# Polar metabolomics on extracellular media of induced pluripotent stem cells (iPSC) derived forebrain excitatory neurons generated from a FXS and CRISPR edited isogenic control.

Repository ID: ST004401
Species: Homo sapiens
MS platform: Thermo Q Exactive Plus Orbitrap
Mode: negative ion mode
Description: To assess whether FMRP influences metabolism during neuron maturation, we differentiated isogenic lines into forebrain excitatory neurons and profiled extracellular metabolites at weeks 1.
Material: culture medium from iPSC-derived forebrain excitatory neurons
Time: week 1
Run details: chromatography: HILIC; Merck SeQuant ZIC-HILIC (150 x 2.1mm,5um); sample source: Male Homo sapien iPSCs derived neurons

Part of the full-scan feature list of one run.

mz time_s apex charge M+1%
232.120 161 3.8e4 - -
306.111 161 3.3e4 - -
335.138 161 3.1e4 - -
293.127 161 3.0e4 - -
398.045 162 3.6e4 - -
117.020 163 2.7e5 - -
120.019 163 2.5e5 - -
135.019 163 1.5e5 - -
137.046 163 1.2e5 - -
218.068 163 1.1e5 - -
187.073 163 1.1e5 - -
147.055 163 9.6e4 - -
190.062 163 9.4e4 - -
146.046 163 9.1e4 - -
84.019 163 8.6e4 - -
187.098 163 8.4e4 - -
123.066 163 8.2e4 - -
178.073 163 7.3e4 - -
188.082 163 6.8e4 - -
79.956 163 6.7e4 - -
96.044 163 6.3e4 - -
216.052 163 5.5e4 - -
174.086 163 5.1e4 - -
250.085 163 4.7e4 - -
174.030 163 4.4e4 - -
192.066 163 4.3e4 - -
207.052 163 4.1e4 - -
500.016 163 3.0e4 - -
371.060 164 1.5e5 1 18
101.023 164 9.6e4 - -
164.065 164 8.0e4 - -
72.008 164 5.8e4 - -
88.577 164 5.4e4 - -
153.066 164 5.4e4 - -
84.044 164 5.2e4 - -
163.070 164 5.1e4 - -
182.056 164 4.5e4 - -
247.095 164 3.0e4 - -
142.948 166 1.5e5 - -
76.987 166 6.4e4 - -
88.039 166 5.5e4 - -
147.075 166 3.7e4 - -
131.090 166 3.4e4 - -
398.130 166 3.0e4 - -
499.015 166 1.0e5 - -
140.950 167 2.3e5 - -
735.227 167 9.2e4 - -
421.073 167 6.1e4 - -
151.039 167 5.9e4 - -
104.974 167 5.7e4 - -
249.023 167 4.9e4 - -
100.984 167 4.8e4 - -
162.041 169 6.0e4 - -
158.081 169 4.3e4 - -
336.132 169 1.0e5 - -
100.003 170 8.4e4 - -
399.126 170 7.9e4 - -
198.042 170 5.0e4 - -
175.025 170 4.9e4 - -
174.086 170 4.2e4 - -
71.012 170 3.5e4 - -
103.039 170 3.5e4 - -
214.109 171 9.1e4 - -
215.068 171 6.9e4 - -
278.116 171 6.7e4 - -
110.071 171 5.8e4 - -
180.041 171 5.7e4 - -
144.044 171 5.3e4 - -
241.120 171 5.1e4 - -
206.068 171 5.1e4 - -
265.121 171 4.7e4 - -
148.014 171 4.7e4 - -
94.037 171 4.6e4 - -
194.056 171 4.4e4 - -
136.039 171 4.0e4 - -
120.043 171 4.0e4 - -
95.979 171 3.8e4 - -
221.068 171 3.7e4 - -
372.108 172 3.3e4 - -
137.939 173 5.9e4 - -
168.077 174 5.9e4 - -
103.998 174 5.5e4 - -
160.087 176 5.6e4 - -
83.032 176 4.7e4 - -
226.092 176 4.6e4 - -
245.116 176 4.2e4 - -
140.071 176 4.1e4 - -
117.020 177 2.6e5 - -
141.020 177 5.8e4 - -
141.029 177 5.6e4 - -
211.098 177 5.4e4 - -
124.059 177 4.6e4 - -
106.043 179 8.7e4 - -
137.071 179 8.2e4 - -
217.084 179 7.2e4 - -
148.070 179 7.1e4 - -
131.060 179 6.2e4 - -
109.003 179 6.0e4 - -
216.052 179 5.9e4 - -
110.071 179 5.6e4 - -
